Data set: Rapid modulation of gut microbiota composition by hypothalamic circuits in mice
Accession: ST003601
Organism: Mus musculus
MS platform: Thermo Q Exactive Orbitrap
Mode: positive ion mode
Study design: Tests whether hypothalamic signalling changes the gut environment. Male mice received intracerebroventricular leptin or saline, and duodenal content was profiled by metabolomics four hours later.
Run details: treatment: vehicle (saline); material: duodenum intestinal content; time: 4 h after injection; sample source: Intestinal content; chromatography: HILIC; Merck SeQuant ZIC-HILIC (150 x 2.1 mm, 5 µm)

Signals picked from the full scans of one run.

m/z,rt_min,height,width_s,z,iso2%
470.297,3.71,7.6e4,26,-,-
533.325,3.71,7.2e4,33,-,-
219.080,3.71,4.3e4,30,-,-
68.050,3.71,3.9e4,43,-,-
164.107,3.71,3.7e4,16,-,-
230.248,3.76,1.0e6,10,-,-
306.111,3.76,6.3e5,13,-,-
442.368,3.76,4.5e5,13,1,-
194.117,3.76,2.6e5,20,-,-
234.079,3.76,2.6e5,16,-,-
144.066,3.76,2.5e5,36,-,-
83.040,3.76,2.3e5,16,-,-
387.223,3.76,2.2e5,26,1,-
152.107,3.76,1.4e5,23,-,-
154.122,3.76,1.3e5,16,-,-
311.123,3.76,8.0e4,20,-,-
514.323,3.76,7.8e4,20,-,-
110.060,3.76,7.3e4,42,-,-
369.216,3.76,7.0e4,16,-,-
664.365,3.76,7.0e4,20,-,-
386.362,3.76,5.9e4,30,-,-
105.953,3.76,5.4e4,46,-,-
107.060,3.76,5.3e4,147,-,-
425.337,3.76,4.0e4,29,-,-
83.072,3.76,3.5e4,36,-,-
160.097,3.76,3.4e4,39,-,-
100.076,3.82,1.4e6,94,-,-
426.373,3.82,6.8e5,16,1,-
446.224,3.82,6.8e5,16,-,-
412.357,3.82,2.9e5,20,-,-
424.357,3.82,1.9e5,13,-,-
144.175,3.82,1.4e5,13,-,-
103.955,3.82,1.1e5,59,-,-
463.252,3.82,1.1e5,33,-,-
498.325,3.82,1.1e5,20,-,-
442.266,3.82,8.9e4,20,-,-
316.150,3.82,3.6e4,20,-,-
464.282,3.87,6.7e5,49,1,-
482.293,3.87,6.1e5,46,1,-
200.237,3.87,4.0e5,13,-,-
428.352,3.87,2.6e5,13,-,-
286.176,3.87,2.5e5,13,-,-
402.198,3.87,1.9e5,13,-,-
183.076,3.87,1.7e5,20,-,-
442.229,3.87,1.2e5,16,-,-
419.226,3.87,9.9e4,26,-,-
564.248,3.87,9.2e4,13,-,-
95.063,3.87,4.5e4,16,-,-
522.286,3.87,4.1e4,20,-,-
129.331,3.87,4.0e4,23,-,-
416.388,3.92,7.8e5,10,-,-
182.190,3.92,5.2e5,13,-,-
220.100,3.92,4.8e5,49,1,-
326.207,3.92,5.9e4,26,-,-
403.164,3.92,5.3e4,20,-,-
224.107,3.92,4.6e4,36,-,-
76.039,3.98,2.4e5,107,-,-
587.340,3.98,1.3e5,20,-,-
472.276,3.98,7.2e4,39,-,-
196.133,3.98,6.3e4,36,-,-
83.069,3.98,6.2e4,75,-,-
349.248,3.98,3.9e4,16,-,-
175.126,4.03,1.4e6,10,-,-
414.234,4.03,2.2e5,20,-,-
580.243,4.03,1.4e5,23,1,-
545.293,4.03,1.4e5,20,-,-
236.201,4.03,1.1e5,16,-,-
211.108,4.03,1.0e5,23,-,-
562.319,4.03,1.0e5,13,-,-
402.357,4.03,5.3e4,23,-,-
127.050,4.03,4.1e4,56,-,-
534.357,4.03,4.1e4,16,-,-
226.123,4.09,1.2e6,13,1,-
104.071,4.09,5.3e5,13,-,-
246.170,4.09,1.9e5,13,-,-
218.165,4.09,4.7e4,20,-,-
156.072,4.09,3.3e4,39,-,-
173.132,4.14,8.9e5,10,-,-
122.096,4.14,8.5e5,62,1,-
496.272,4.14,3.4e5,16,1,-
358.331,4.14,3.3e5,13,-,-
186.222,4.14,2.7e5,26,-,-
514.283,4.14,2.2e5,19,1,-
661.318,4.14,2.1e5,19,1,-
196.112,4.14,2.0e5,13,-,-
180.138,4.14,1.9e5,16,-,-
222.185,4.14,1.8e5,16,-,-
601.320,4.14,1.2e5,16,-,-
515.315,4.20,5.4e5,39,-,-
227.139,4.20,4.3e5,23,1,-
573.324,4.20,5.9e4,16,-,-
557.293,4.20,5.2e4,13,-,-
312.191,4.25,4.7e5,16,-,-
534.309,4.25,4.6e5,13,1,-
387.187,4.25,2.5e5,16,-,-
432.420,4.25,2.0e5,13,1,-
496.327,4.25,1.5e5,16,-,-
788.543,4.25,1.2e5,19,1,-
81.047,4.25,1.1e5,33,-,-
83.065,4.25,1.0e5,29,-,-
